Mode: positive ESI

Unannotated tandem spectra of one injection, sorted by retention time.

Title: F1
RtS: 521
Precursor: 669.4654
Mz: [80.0585,115.1110,137.0553,185.1337,330.2451,399.2733,574.4265,614.0440,665.9324,666.4462,666.4885,666.5528,667.0042,667.3591,667.4156,667.4490,667.4847,669.4644]
height: [3,3,2,3,2,2,3,2,3,3,3,5,3,3,6,6,8,100]

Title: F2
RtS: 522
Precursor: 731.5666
Mz: [133.1034,157.1210,189.1120,215.1277,447.3238,461.3302,611.7692,644.4203,714.2214,717.4330,727.5848,727.9770,728.5412,728.9626,729.1575,729.2419,729.5458,731.5670]
height: [5,3,4,4,3,4,3,4,3,3,4,4,8,5,4,4,31,100]

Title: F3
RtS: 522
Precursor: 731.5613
Mz: [117.0907,142.1049,155.0944,227.2002,307.1823,445.2526,469.2736,587.4193,671.2397,727.5298,727.9548,728.3844,728.4569,728.5344,728.9817,729.5515,729.9883,731.5629]
height: [3,2,3,5,3,3,2,2,3,5,3,2,6,8,6,25,4,100]

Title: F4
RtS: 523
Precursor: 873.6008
Mz: [133.0844,217.1043,223.1450,227.1723,227.2021,234.1263,255.2070,283.2626,681.4643,869.5820,870.0695,870.5517,870.6216,871.0916,871.5390,871.6212,872.0874,873.5989]
height: [8,7,7,7,8,7,7,8,9,18,12,14,10,12,7,36,11,100]

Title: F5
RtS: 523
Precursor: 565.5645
Mz: [108.0861,117.0895,166.1219,186.1230,249.1848,282.2782,283.2646,283.2899,285.1980,299.3136,309.3294,310.3114,311.3061,327.3344,365.1781,563.4222,563.8830,565.5708]
height: [11,27,10,13,10,92,8,16,8,20,32,100,21,9,11,24,9,91]

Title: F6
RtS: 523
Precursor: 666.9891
Mz: [86.1054,184.0692,235.1313,241.2496,267.2690,279.1640,312.3099,354.9886,381.1674,506.3329,523.2328,643.4482,659.4653,664.4941,664.5636,664.6844,665.4580,666.9838]
height: [31,87,40,52,32,41,31,37,33,33,33,39,43,40,38,42,100,54]

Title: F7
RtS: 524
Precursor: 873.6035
Mz: [200.1190,255.2293,309.2728,619.4086,704.1317,786.5084,790.5195,791.0297,869.5771,869.6265,869.6741,870.0723,870.5723,870.7198,871.1177,871.6134,872.0640,873.6021]
height: [3,4,6,3,3,6,3,4,11,7,6,14,12,3,9,27,4,100]

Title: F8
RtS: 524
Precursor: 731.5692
Mz: [183.0642,195.1081,195.1548,203.0544,235.1388,284.2684,311.2956,403.2389,407.1880,491.3539,567.0211,727.5731,727.9680,728.4960,728.5491,728.9828,729.5461,731.5628]
height: [3,3,3,3,4,3,5,3,4,3,4,5,4,11,4,3,41,100]

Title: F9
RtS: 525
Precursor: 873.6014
Mz: [89.0587,143.1046,175.1302,233.1720,309.1835,322.2507,790.5151,817.6069,851.6613,869.5687,870.0648,870.5731,871.0684,871.1475,871.3965,871.6086,871.9820,873.5983]
height: [4,3,4,4,4,4,4,3,3,15,10,13,7,5,4,26,5,100]

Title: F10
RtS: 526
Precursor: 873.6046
Mz: [131.0862,133.0850,151.1138,277.1993,307.2189,331.2092,577.3896,795.0729,819.0089,863.5735,869.5737,870.0472,870.5652,871.1182,871.5427,871.6035,872.0896,873.6042]
height: [4,3,3,3,3,3,3,3,3,4,11,3,11,6,5,14,5,100]

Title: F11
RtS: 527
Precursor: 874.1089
Mz: [117.0896,157.1217,215.1257,309.2708,505.3535,527.3438,597.4008,789.5176,795.5493,870.0463,870.2684,870.5688,870.6174,871.5464,871.6190,872.0814,872.6047,874.1017]
height: [3,3,4,3,4,3,3,3,3,3,3,3,7,4,19,3,16,100]

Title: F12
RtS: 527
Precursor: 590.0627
Mz: [157.0862,175.1290,179.1135,215.8253,231.0673,291.2044,307.1857,308.3416,371.2760,411.3592,412.3672,499.4624,586.2502,586.4701,587.4204,587.5496,588.4184,588.5533]
height: [14,21,15,14,17,16,13,13,23,21,16,16,14,23,28,100,37,53]

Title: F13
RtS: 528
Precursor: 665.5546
Mz: [99.0846,115.1139,161.1120,166.1273,184.0755,235.1694,241.2565,261.1295,272.1980,299.2953,300.6966,312.2152,571.4646,648.5379,662.4740,662.5359,663.4918,665.5482]
height: [34,27,31,38,32,31,41,29,30,100,27,27,27,27,70,36,97,30]

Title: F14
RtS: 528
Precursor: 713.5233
Mz: [117.0897,163.1098,233.1363,243.2122,267.1690,283.2575,351.3032,367.3500,418.2729,430.2486,698.4669,709.9955,710.4641,710.5286,710.5765,711.4727,711.5798,713.5183]
height: [16,7,8,8,8,11,9,7,8,7,8,13,23,13,7,17,8,100]

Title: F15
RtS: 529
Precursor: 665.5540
Mz: [85.1043,89.0607,101.0970,111.0751,113.1296,115.0780,117.0932,154.0615,241.2522,264.2749,299.2941,357.3367,404.7182,413.3818,653.3741,662.4755,663.4468,663.4851]
height: [53,35,64,36,40,51,41,40,42,55,36,63,39,39,41,100,73,90]

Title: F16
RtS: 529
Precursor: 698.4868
Mz: [117.0881,121.1007,175.1322,203.1391,272.1991,309.2869,361.2492,417.2261,417.2796,496.8495,557.3192,694.9897,695.4479,695.5220,696.4447,696.4970,696.9508,698.4871]
height: [12,15,22,12,12,18,19,14,25,13,12,14,22,21,17,29,16,100]

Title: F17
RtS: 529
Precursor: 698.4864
Mz: [117.0908,169.1235,175.1320,177.1103,233.1759,283.2607,305.1551,322.2419,374.2550,394.3579,417.2798,509.3272,658.4484,695.4701,695.9738,696.0230,696.5104,698.4854]
height: [14,10,15,10,9,10,10,9,9,9,14,9,11,20,10,10,11,100]

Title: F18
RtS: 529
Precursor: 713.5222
Mz: [161.0981,172.1434,173.1336,190.1524,215.1299,233.1754,297.9569,309.2819,338.2500,389.2748,417.1916,598.7354,710.1738,710.4832,710.5498,711.4831,711.9460,713.5176]
height: [10,11,12,10,11,15,18,18,10,15,10,11,11,13,17,41,21,100]

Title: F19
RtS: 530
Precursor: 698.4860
Mz: [115.0735,125.1305,133.0867,243.1764,245.1635,293.1921,323.0869,389.2108,417.2822,680.6451,695.4559,695.5052,695.8024,696.4507,696.5016,696.7206,696.9691,698.4875]
height: [4,3,4,4,3,3,3,3,5,3,9,7,3,5,4,4,5,100]

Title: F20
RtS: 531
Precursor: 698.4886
Mz: [161.1310,176.1323,185.1344,191.0716,214.1545,221.1331,283.2597,401.2228,417.2263,695.4095,695.4637,695.5358,695.9624,695.9943,696.0365,696.5165,696.7709,698.4850]
height: [2,3,4,2,3,3,3,4,4,3,5,4,3,4,4,12,4,100]

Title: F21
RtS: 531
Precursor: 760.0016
Mz: [133.0860,204.1514,221.1500,294.2404,309.2794,485.3520,487.3012,501.2741,502.2888,705.8796,714.4767,756.4722,756.5064,756.5657,757.3829,757.5397,757.6145,760.0013]
height: [26,13,14,12,56,13,17,16,15,16,13,17,15,33,18,69,15,100]

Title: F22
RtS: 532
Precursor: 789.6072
Mz: [123.0858,126.0551,137.1330,251.1327,283.2629,308.2334,419.2526,623.4724,624.4667,657.4465,728.9785,744.5260,785.5025,786.0228,786.5808,787.6024,787.9933,789.6039]
height: [7,6,6,5,6,6,5,9,13,5,5,6,8,6,12,37,5,100]

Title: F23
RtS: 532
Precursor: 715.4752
Mz: [135.1136,166.1297,171.1360,239.1511,245.2195,266.1783,291.2164,309.2899,313.2026,386.2423,460.2453,689.7180,711.5463,712.4586,713.4324,713.4698,713.5192,715.4789]
height: [9,11,8,8,13,8,13,21,15,13,9,10,10,10,17,26,49,100]

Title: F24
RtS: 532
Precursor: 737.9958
Mz: [111.1148,159.1182,262.2545,283.2578,309.2887,321.2253,419.2231,461.3071,485.2821,562.5430,719.4392,724.5527,725.5653,735.4809,735.5460,735.5910,736.4752,737.9922]
height: [12,26,29,25,17,11,11,14,14,16,12,11,15,22,18,13,38,100]

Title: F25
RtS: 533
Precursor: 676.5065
Mz: [115.1108,117.0902,118.0942,173.1552,175.1051,175.1356,176.1421,192.1352,203.1647,231.2010,233.1736,291.2149,639.6439,673.4620,673.4775,673.5483,673.9408,674.9807]
height: [64,100,17,65,15,31,14,13,17,18,58,18,14,31,33,29,13,19]

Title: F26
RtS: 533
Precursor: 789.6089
Mz: [87.0450,124.1482,163.1493,217.1043,281.8581,311.2950,347.1982,383.3465,429.7850,623.4671,702.4753,777.2902,785.5675,786.5615,787.5328,787.5933,787.9989,789.6046]
height: [4,4,4,3,3,5,3,4,3,3,5,4,4,4,12,24,7,100]

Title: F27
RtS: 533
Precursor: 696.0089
Mz: [153.0895,173.0815,214.1585,305.1732,307.2641,323.2566,345.2781,367.1250,407.3170,421.2145,541.3431,676.5093,692.5092,692.7094,692.9669,693.4686,693.9663,694.4777]
height: [29,16,14,16,19,14,13,16,18,15,19,14,23,13,20,100,40,33]

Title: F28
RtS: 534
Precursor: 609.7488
Mz: [117.0935,135.0826,135.1191,186.1297,198.1491,209.1402,269.2464,285.2055,323.0948,329.2292,425.3999,539.4222,583.3982,606.4282,607.3908,607.4554,607.9190,609.7486]
height: [10,11,10,10,9,11,12,28,12,22,11,9,11,12,24,20,12,100]

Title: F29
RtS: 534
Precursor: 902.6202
Mz: [117.0893,159.1354,255.1562,271.0921,309.2841,360.2505,396.3707,531.4205,560.1624,573.4168,898.6274,899.5925,899.6805,900.0095,900.5635,900.6453,901.0547,902.6241]
height: [5,6,6,5,10,5,6,5,5,7,8,14,15,5,13,16,12,100]

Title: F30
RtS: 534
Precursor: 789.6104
Mz: [87.0425,135.1178,137.1056,175.0968,205.1295,211.0923,283.1431,503.3063,603.5377,616.4754,710.3994,785.5249,785.5662,786.5593,787.0199,787.5887,787.9877,789.6041]
height: [4,7,4,4,6,4,3,5,5,4,4,4,6,8,6,34,11,100]

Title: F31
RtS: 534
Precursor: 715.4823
Mz: [89.0585,117.0930,123.0777,153.1473,157.1199,225.1556,243.1768,254.1793,279.2510,307.2696,309.2799,439.2808,711.4412,711.5450,712.5225,713.5129,713.9820,715.4763]
height: [16,20,14,10,10,10,14,10,10,16,17,10,15,20,32,50,34,100]

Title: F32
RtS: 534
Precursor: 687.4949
Mz: [81.0308,115.1105,117.0908,173.1556,185.1348,214.1561,231.1967,233.1764,243.1767,272.1989,272.6990,309.2812,330.2403,401.2317,684.4835,685.4472,685.5099,685.5438]
height: [49,82,42,79,76,100,28,18,84,29,26,30,16,31,26,20,61,53]

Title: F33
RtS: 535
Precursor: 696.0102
Mz: [115.1115,175.1302,301.2176,310.2769,417.2197,440.2546,461.3138,510.3470,510.9768,635.4590,648.8555,654.8021,692.4686,692.9419,693.4119,693.4695,693.9665,694.4564]
height: [18,16,16,17,13,15,17,12,14,12,16,15,15,25,16,98,100,19]

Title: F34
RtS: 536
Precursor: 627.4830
Mz: [81.0685,173.9660,182.9678,195.1430,245.8984,289.9571,333.0149,393.9703,395.9773,415.9701,542.0094,623.9345,624.0356,624.5029,625.0402,625.4244,625.4998,627.4815]
height: [5,5,7,5,6,5,5,6,9,5,16,6,100,5,36,8,6,86]

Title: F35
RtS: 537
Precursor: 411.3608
Mz: [83.0839,95.0453,98.9889,109.1008,115.0451,133.1016,163.0892,193.0033,201.1662,257.0408,259.0724,269.1417,284.8069,367.3465,409.2161,409.2569,409.3868,411.3659]
height: [9,5,7,7,5,7,6,6,6,10,7,6,6,5,11,6,11,100]

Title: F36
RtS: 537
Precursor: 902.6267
Mz: [148.9688,215.1438,283.2645,395.1947,775.8326,816.5448,820.0037,898.6448,898.9229,899.0802,899.1201,899.6536,899.7103,900.1478,900.5712,900.6317,901.0910,902.6177]
height: [4,7,4,5,4,5,4,7,4,7,8,7,6,7,9,9,8,100]

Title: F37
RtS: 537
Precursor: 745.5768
Mz: [89.0583,110.0649,124.0857,227.1287,260.8111,381.1799,725.5784,741.5267,742.1009,742.3676,742.4944,742.5399,743.2197,743.5670,743.7012,743.9370,744.0142,745.5809]
height: [4,3,3,3,4,4,4,4,5,3,5,6,4,36,5,3,4,100]

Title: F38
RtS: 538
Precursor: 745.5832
Mz: [81.0662,243.9463,283.2617,311.3008,407.3208,532.6874,584.0448,683.4696,698.8931,715.4841,719.4868,741.4506,742.9532,743.1713,743.3641,743.5590,743.9803,745.5801]
height: [3,4,5,5,3,3,3,3,3,8,3,3,4,3,7,34,4,100]

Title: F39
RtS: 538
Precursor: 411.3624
Mz: [108.0873,145.0997,155.0570,158.1077,197.1565,201.1628,257.0434,262.0565,293.1663,350.3258,373.1779,393.3452,396.4129,409.0788,409.1098,409.2439,409.3254,411.3643]
height: [10,8,11,7,7,8,34,11,7,9,8,13,7,9,15,11,13,100]

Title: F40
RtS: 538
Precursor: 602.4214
Mz: [81.0318,115.0772,117.0919,233.1702,247.8294,248.1666,273.1800,317.1729,319.1859,333.1889,387.2428,389.2527,411.3608,412.3646,413.3734,421.2321,599.4453,599.4855]
height: [6,4,4,4,6,5,4,29,7,5,6,5,100,38,8,5,5,7]

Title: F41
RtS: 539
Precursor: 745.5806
Mz: [137.1089,170.0648,175.1327,265.8571,309.2783,459.2956,485.3166,575.4813,612.4587,705.4737,741.4594,741.9814,742.5395,743.4985,743.5622,743.9588,743.9957,745.5803]
height: [2,2,2,2,2,3,2,3,3,2,2,3,4,7,25,5,4,100]

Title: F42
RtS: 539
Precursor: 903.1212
Mz: [117.0898,301.1735,310.2762,311.2938,333.0859,394.7803,773.2448,788.1564,819.4848,899.5828,899.6571,900.5565,900.6171,900.6713,901.0785,901.1588,901.6013,903.1215]
height: [6,5,5,6,5,5,5,5,5,5,6,5,12,8,5,5,27,100]

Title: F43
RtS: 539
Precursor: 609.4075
Mz: [93.0436,107.0866,118.0867,134.1059,197.0820,200.1018,215.1422,233.1744,279.0620,300.3061,329.2266,423.2169,565.3669,583.9302,598.1472,604.1350,605.4003,609.4072]
height: [7,9,10,7,12,8,8,10,9,7,16,7,9,7,8,7,8,100]

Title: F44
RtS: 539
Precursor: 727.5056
Mz: [81.0288,117.0894,149.0973,158.1215,171.1002,262.3109,289.1494,305.2321,311.3005,313.3688,328.2080,330.2485,723.9792,724.4964,724.9723,725.5200,725.7408,727.5149]
height: [17,9,10,10,16,10,11,10,11,13,11,12,16,28,12,24,14,100]

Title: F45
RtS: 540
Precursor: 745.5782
Mz: [133.0820,149.1354,266.1750,283.2641,297.2403,309.2764,311.3028,496.8299,563.4315,725.3398,741.5656,742.5136,743.0115,743.3538,743.4380,743.5662,744.0178,745.5825]
height: [2,2,3,3,3,8,3,3,2,3,4,10,6,4,3,22,3,100]

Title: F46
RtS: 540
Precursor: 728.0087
Mz: [86.1053,139.0775,181.0453,215.0359,221.0834,300.2986,323.2712,391.0079,404.2509,724.2404,724.4888,724.5952,725.0079,725.4364,725.4871,725.5578,725.9902,728.0096]
height: [15,15,16,17,19,18,16,19,17,27,49,17,26,21,52,26,26,100]

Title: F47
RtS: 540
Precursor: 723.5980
Mz: [99.0813,115.0715,117.1024,175.1376,233.1708,283.2748,299.2964,300.2935,323.2536,336.3965,387.2269,411.3808,525.8575,719.9966,720.3983,720.5367,721.4933,721.9916]
height: [24,27,24,27,31,27,61,24,25,24,23,23,23,38,31,21,100,25]

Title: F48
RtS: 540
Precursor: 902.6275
Mz: [133.0835,177.1489,230.0958,233.1546,249.1754,373.2502,541.3051,735.4821,824.5178,846.8917,889.0997,898.6177,899.5793,899.6273,900.5777,900.6592,901.1074,902.6279]
height: [7,6,7,6,6,6,9,9,10,7,6,7,11,13,14,18,7,100]

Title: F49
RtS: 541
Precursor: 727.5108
Mz: [173.1358,200.1201,213.1240,215.0957,233.1735,307.2692,323.2563,637.5903,689.4863,691.9824,724.0007,724.4851,725.0281,725.4915,725.5325,725.6039,725.9733,727.5059]
height: [6,7,6,7,7,9,7,7,6,6,11,25,9,10,13,7,6,100]

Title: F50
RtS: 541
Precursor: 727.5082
Mz: [137.1080,163.0842,214.1599,299.2931,474.6527,620.4372,650.4683,685.4379,723.9839,724.4961,724.5590,724.9905,725.0601,725.2272,725.5358,725.9414,725.9731,727.5095]
height: [6,3,3,3,4,3,4,6,4,4,5,6,4,7,13,3,4,100]

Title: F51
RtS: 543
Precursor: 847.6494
Mz: [175.1312,204.1434,233.1779,328.2411,759.6102,770.0359,795.4625,811.0430,833.0012,843.5945,844.0486,844.5624,845.0732,845.4577,845.5168,845.5668,845.6227,847.6475]
height: [11,10,10,11,11,12,9,11,11,13,16,17,15,9,12,16,36,100]

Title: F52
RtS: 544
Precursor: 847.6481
Mz: [89.0584,137.1056,157.1210,215.1323,244.1653,309.2804,394.7149,409.2382,423.2606,764.9888,790.4933,843.6063,844.5606,845.0542,845.4059,845.6286,846.0699,847.6498]
height: [4,4,4,4,6,4,5,4,4,4,7,4,5,4,4,24,4,100]

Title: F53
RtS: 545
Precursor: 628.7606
Mz: [108.0870,133.0889,185.1158,248.9261,271.9340,295.1034,307.2621,352.7372,382.3575,409.3624,430.1657,439.3765,575.1324,585.4286,625.0382,625.4505,626.9279,628.7587]
height: [9,9,8,10,8,9,10,8,10,10,9,10,8,8,9,10,16,100]

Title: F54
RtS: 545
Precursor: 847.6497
Mz: [117.0884,215.1532,262.1995,309.2849,435.2255,466.3099,476.3023,742.5126,767.5297,787.2792,797.5363,843.5252,843.5824,844.5482,845.0717,845.6294,846.1119,847.6486]
height: [6,5,5,6,5,8,5,5,5,6,5,7,10,11,15,33,8,100]

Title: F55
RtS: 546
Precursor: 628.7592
Mz: [150.0163,175.1326,190.8972,229.9124,291.1783,373.2345,375.1410,399.2798,411.3603,585.1907,618.0239,619.3890,625.4620,626.3117,626.4155,626.9251,627.0807,628.7592]
height: [10,10,17,9,9,16,12,11,19,9,10,9,19,18,10,16,9,100]

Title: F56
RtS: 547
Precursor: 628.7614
Mz: [81.0325,108.0864,202.1390,244.1619,256.2743,325.2284,411.3900,435.2439,581.3958,603.4082,604.4903,625.3139,625.4805,626.0403,626.4099,626.5131,626.9177,628.7632]
height: [5,4,4,4,4,7,4,4,4,4,4,6,4,4,6,6,4,100]

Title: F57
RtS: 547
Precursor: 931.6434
Mz: [117.0940,123.0422,288.2112,290.1985,338.8117,349.2817,364.2448,432.2942,449.2542,572.2686,916.0306,927.2079,927.6525,929.1507,929.5981,929.6498,930.1154,931.6466]
height: [7,5,5,8,5,6,6,6,6,6,5,5,10,12,10,11,11,100]

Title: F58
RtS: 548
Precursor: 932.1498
Mz: [98.1054,186.1300,198.1376,239.2498,284.2663,519.3398,670.4418,714.9289,729.0016,785.9625,884.3311,920.0217,928.6510,928.7217,929.9805,930.1304,930.6456,932.1457]
height: [5,6,5,5,5,6,5,5,5,5,6,6,14,6,5,6,35,100]

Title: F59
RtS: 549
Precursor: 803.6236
Mz: [115.0747,117.0909,137.1056,175.1311,187.1423,217.1051,233.1917,257.2184,286.8700,296.2848,309.2824,536.4863,544.0530,799.5330,799.7369,800.5785,801.6011,803.6217]
height: [6,5,11,9,5,5,5,5,6,5,5,4,5,8,5,5,42,100]

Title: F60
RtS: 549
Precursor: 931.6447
Mz: [117.0904,195.1530,330.9834,511.3897,552.0958,594.3392,847.0966,848.0241,901.5750,927.6784,928.6068,928.6588,929.1478,929.6080,929.6445,929.6873,930.1223,931.6461]
height: [9,6,6,6,6,6,6,7,7,11,13,15,10,14,15,15,9,100]

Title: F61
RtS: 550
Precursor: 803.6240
Mz: [117.0903,137.1059,171.1266,233.1877,244.1647,283.2630,435.3553,583.8965,716.0459,720.4551,799.5190,800.5288,800.6200,801.0025,801.0571,801.2423,801.6047,803.6212]
height: [4,4,3,5,3,7,4,5,3,4,6,7,4,5,6,4,20,100]

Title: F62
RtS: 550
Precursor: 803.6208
Mz: [101.0964,115.0728,166.1283,175.1281,233.1829,309.2775,311.2841,365.7462,447.3038,456.3114,799.5494,800.5186,801.0101,801.2152,801.6041,801.9017,802.0220,803.6221]
height: [4,4,4,3,5,5,5,3,5,4,6,5,5,5,25,4,4,100]

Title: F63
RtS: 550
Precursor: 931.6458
Mz: [117.1065,175.1317,233.1837,455.7480,477.0356,537.6335,544.3901,668.6634,670.9660,764.0106,844.5295,848.5807,927.6511,928.6515,929.1537,929.6373,929.6724,931.6383]
height: [8,7,7,8,8,9,8,7,7,9,9,10,14,9,11,10,9,100]

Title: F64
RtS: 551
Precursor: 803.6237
Mz: [101.0974,197.0752,273.1925,307.2584,308.2676,311.2968,393.1893,474.3134,719.0651,761.5073,799.5089,799.5702,799.6072,800.5815,801.0402,801.5510,801.6135,803.6187]
height: [5,4,4,3,5,7,4,3,4,3,3,5,6,7,9,6,19,100]

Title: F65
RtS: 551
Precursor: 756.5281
Mz: [108.0859,117.0922,137.1128,307.2602,331.7370,413.3234,415.2282,427.2932,560.2095,712.5690,735.3472,753.4893,753.5701,753.8630,754.5049,754.5913,755.0115,756.5289]
height: [11,10,12,14,8,10,11,9,9,8,8,8,9,10,10,14,11,100]

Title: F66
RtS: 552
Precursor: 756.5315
Mz: [115.0734,117.0943,309.2768,310.2785,311.2956,316.7184,360.2761,411.3589,714.4847,753.4286,753.4957,753.5579,753.5877,753.7304,754.0570,754.4758,754.5638,756.5330]
height: [6,12,6,5,5,4,4,5,6,6,9,11,9,6,10,4,11,100]

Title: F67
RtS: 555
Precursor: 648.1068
Mz: [108.0829,127.1155,215.1478,243.1561,244.1644,247.1556,317.2127,416.2898,449.7971,644.4470,644.9451,645.1912,645.2959,645.4455,645.5032,645.6905,646.4514,648.1046]
height: [10,8,14,8,14,8,11,9,9,13,10,8,9,17,13,10,12,100]

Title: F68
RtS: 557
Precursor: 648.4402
Mz: [101.0904,123.0385,146.1283,175.1320,233.1756,237.1139,247.8337,253.8419,295.0862,307.7024,329.2856,371.7488,480.9802,645.4511,645.4974,646.4652,646.7686,648.4439]
height: [6,6,6,11,6,9,7,7,6,6,8,6,6,11,7,11,11,100]

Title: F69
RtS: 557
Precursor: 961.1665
Mz: [259.2076,389.1995,438.3318,506.3499,571.8884,739.4065,751.4556,793.6250,847.6705,943.0316,956.6342,958.0121,958.1913,958.6183,958.6647,959.1170,959.6461,961.1713]
height: [13,10,11,10,9,9,12,10,10,11,13,11,14,18,19,19,37,100]

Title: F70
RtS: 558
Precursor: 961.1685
Mz: [176.1216,219.0913,415.2028,682.4058,690.3231,826.3975,883.6006,930.6313,946.3791,956.0060,957.1607,957.6441,957.6798,958.0092,958.3333,958.6568,959.6628,961.1700]
height: [12,10,11,12,11,10,10,9,12,11,20,12,11,16,12,17,79,100]

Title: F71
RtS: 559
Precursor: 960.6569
Mz: [90.9758,283.2582,313.7434,447.0311,622.4346,703.3430,737.4846,873.5274,909.5982,957.4541,957.6672,957.7128,957.9996,958.3321,958.5917,958.7094,959.0063,960.6666]
height: [9,9,8,11,10,8,10,10,8,15,18,25,19,8,14,22,12,100]

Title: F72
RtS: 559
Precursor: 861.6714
Mz: [159.1412,177.1205,257.1208,299.1646,351.2327,456.5502,531.3415,544.8451,756.5111,803.2170,803.5974,819.2692,858.5781,859.4682,859.5662,859.6448,859.6879,861.6621]
height: [17,15,12,13,13,14,12,14,12,27,17,12,12,16,19,29,18,100]

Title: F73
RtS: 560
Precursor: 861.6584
Mz: [227.1978,234.1772,241.1272,244.1686,273.1928,277.2238,378.9095,662.6058,779.5450,794.4793,805.6457,857.3573,857.6028,858.6630,859.5583,859.6617,860.0889,861.6613]
height: [8,8,9,8,8,8,8,8,12,9,7,9,11,8,7,22,9,100]

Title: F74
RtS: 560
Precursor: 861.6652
Mz: [163.1559,175.1317,176.1375,197.1200,308.1723,467.8218,475.3038,525.2830,781.5288,782.5168,797.1894,804.5647,819.9222,839.4366,859.4313,859.6512,859.9297,861.6656]
height: [6,5,6,6,5,5,5,5,6,6,5,5,5,5,8,16,6,100]
